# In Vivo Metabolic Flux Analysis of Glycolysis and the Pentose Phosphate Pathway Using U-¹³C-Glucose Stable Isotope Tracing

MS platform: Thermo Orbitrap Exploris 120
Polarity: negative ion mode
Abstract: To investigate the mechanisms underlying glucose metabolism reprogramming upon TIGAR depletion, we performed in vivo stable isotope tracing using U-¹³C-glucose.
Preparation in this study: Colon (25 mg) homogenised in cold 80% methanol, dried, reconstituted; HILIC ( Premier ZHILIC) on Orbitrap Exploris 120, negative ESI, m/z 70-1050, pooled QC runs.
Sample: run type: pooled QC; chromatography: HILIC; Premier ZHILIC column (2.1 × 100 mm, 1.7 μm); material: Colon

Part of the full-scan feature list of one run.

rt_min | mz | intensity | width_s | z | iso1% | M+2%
6.02 | 157.0356 | 4.3e4 | 4 | - | - | -
6.02 | 296.8820 | 3.8e4 | 3 | - | - | -
6.02 | 360.1044 | 3.3e4 | 2 | - | - | -
6.02 | 293.4584 | 2.8e4 | 5 | 2 | 36 | -
6.03 | 205.0353 | 6.9e4 | 12 | - | - | -
6.05 | 254.9817 | 1.5e5 | 3 | - | - | -
6.05 | 161.0217 | 6.5e4 | 2 | - | - | -
6.05 | 160.0376 | 6.2e4 | 2 | - | - | -
6.05 | 302.0643 | 4.0e4 | 3 | - | - | -
6.06 | 346.0554 | 8.3e4 | 11 | - | - | -
6.06 | 384.9844 | 3.0e4 | 3 | - | - | -
6.06 | 274.8721 | 1.7e5 | 4 | - | - | -
6.06 | 256.8617 | 5.5e4 | 4 | - | - | -
6.06 | 304.9792 | 3.8e4 | 9 | - | - | -
6.06 | 177.9032 | 3.5e4 | 10 | - | - | -
6.06 | 218.9422 | 2.7e4 | 5 | - | - | -
6.07 | 178.8842 | 2.7e5 | 4 | - | - | -
6.07 | 192.9112 | 1.1e5 | 10 | - | - | -
6.07 | 197.8948 | 6.3e4 | 6 | 1 | 15 | -
6.07 | 349.0540 | 5.7e4 | 2 | - | - | -
6.07 | 179.8843 | 3.1e4 | 4 | - | - | -
6.07 | 275.8721 | 3.0e4 | 4 | - | - | -
6.07 | 274.0567 | 2.8e4 | 12 | - | - | -
6.08 | 272.8831 | 1.8e5 | 10 | - | - | -
6.08 | 176.8952 | 1.3e5 | 10 | - | - | -
6.08 | 313.0040 | 1.3e5 | 4 | 1 | 6 | 11
6.08 | 393.4899 | 1.3e5 | 2 | 2 | 28 | -
6.08 | 322.9266 | 1.2e5 | 3 | 1 | 17 | -
6.08 | 341.0254 | 1.2e5 | 3 | - | - | -
6.08 | 196.9034 | 9.1e4 | 10 | - | - | -
6.08 | 300.9785 | 8.6e4 | 3 | - | - | -
6.08 | 340.9373 | 8.5e4 | 3 | - | - | -
6.08 | 216.8537 | 7.4e4 | 6 | - | - | -
6.08 | 341.0127 | 6.6e4 | 2 | 1 | 15 | -
6.08 | 228.9447 | 6.2e4 | 6 | - | - | -
6.08 | 273.8829 | 3.6e4 | 10 | - | - | -
6.08 | 312.0074 | 3.1e4 | 4 | - | - | -
6.08 | 279.0348 | 3.0e4 | 10 | - | - | -
6.08 | 390.9808 | 2.8e4 | 4 | - | - | -
6.09 | 378.9827 | 1.1e5 | 3 | - | - | -
6.09 | 197.0398 | 9.3e4 | 17 | - | - | -
6.09 | 363.0072 | 6.7e4 | 3 | - | - | -
6.09 | 170.9391 | 4.0e4 | 10 | - | - | -
6.10 | 318.0939 | 1.4e5 | 2 | 1 | 10 | -
6.10 | 164.9050 | 1.0e5 | 4 | - | - | -
6.10 | 222.9105 | 7.2e4 | 4 | - | - | -
6.10 | 236.0233 | 6.9e4 | 3 | - | - | -
6.10 | 300.0835 | 6.1e4 | 3 | - | - | -
6.10 | 362.8879 | 5.0e4 | 3 | - | - | -
6.10 | 279.0152 | 4.0e4 | 5 | - | - | -
6.10 | 282.9162 | 3.9e4 | 4 | - | - | -
6.10 | 370.9783 | 1.2e5 | 3 | - | - | -
6.10 | 263.0413 | 9.6e4 | 5 | - | - | -
6.10 | 244.9524 | 8.6e4 | 4 | - | - | -
6.10 | 314.9651 | 7.6e4 | 8 | 1 | 21 | -
6.10 | 288.9592 | 5.7e4 | 4 | - | - | -
6.10 | 306.9077 | 3.9e4 | 5 | - | - | -
6.10 | 353.8820 | 3.8e4 | 9 | - | - | -
6.10 | 394.9238 | 3.5e4 | 3 | - | - | -
6.10 | 304.9191 | 3.2e4 | 5 | - | - | -
6.10 | 366.9366 | 3.0e4 | 4 | - | - | -
6.10 | 161.9137 | 2.6e4 | 11 | - | - | -
6.11 | 236.9876 | 2.6e5 | 10 | - | - | -
6.11 | 257.0778 | 1.6e5 | 2 | 1 | 10 | -
6.11 | 303.0832 | 1.2e5 | 5 | 1 | 9 | 9
6.11 | 297.0704 | 8.1e4 | 2 | - | - | -
6.11 | 175.0247 | 6.8e4 | 4 | - | - | -
6.11 | 356.8816 | 6.1e4 | 9 | - | - | -
6.11 | 375.0134 | 6.0e4 | 2 | - | - | -
6.11 | 261.0725 | 5.7e4 | 3 | - | - | -
6.11 | 239.0673 | 4.8e4 | 2 | - | - | -
6.11 | 159.0106 | 4.4e4 | 9 | - | - | -
6.11 | 295.0026 | 3.9e4 | 2 | - | - | -
6.11 | 313.0444 | 3.3e4 | 2 | - | - | -
6.11 | 286.0677 | 3.3e4 | 3 | - | - | -
6.11 | 349.0412 | 2.7e4 | 3 | - | - | -
6.12 | 304.0783 | 1.0e5 | 3 | 1 | 10 | -
6.12 | 236.9530 | 7.3e4 | 11 | - | - | -
6.12 | 235.9915 | 7.1e4 | 9 | - | - | -
6.12 | 327.0019 | 5.3e4 | 10 | - | - | -
6.12 | 232.9394 | 5.2e4 | 11 | - | - | -
6.12 | 194.0296 | 4.5e4 | 18 | - | - | -
6.12 | 242.1145 | 3.9e4 | 7 | - | - | -
6.12 | 350.8828 | 3.7e4 | 10 | - | - | -
6.12 | 208.0285 | 3.7e4 | 2 | - | - | -
6.12 | 354.8811 | 3.6e4 | 9 | - | - | -
6.13 | 206.9675 | 8.9e4 | 7 | - | - | -
6.13 | 306.0052 | 5.9e4 | 3 | - | - | -
6.13 | 299.0882 | 5.8e4 | 2 | - | - | -
6.13 | 299.0647 | 5.1e4 | 3 | - | - | -
6.13 | 161.0217 | 8.8e4 | 2 | - | - | -
6.13 | 260.1251 | 8.6e4 | 3 | 1 | 13 | -
6.13 | 160.0377 | 8.5e4 | 2 | - | - | -
6.13 | 154.9750 | 5.0e4 | 3 | - | - | -
6.13 | 254.9007 | 4.5e4 | 3 | - | - | -
6.13 | 397.1031 | 3.8e4 | 2 | - | - | -
6.13 | 214.9417 | 3.8e4 | 3 | - | - | -
6.14 | 155.0461 | 1.9e5 | 3 | 1 | 6 | -
6.14 | 227.0673 | 1.5e5 | 3 | 1 | 20 | -
6.14 | 357.9977 | 7.0e4 | 3 | - | - | -
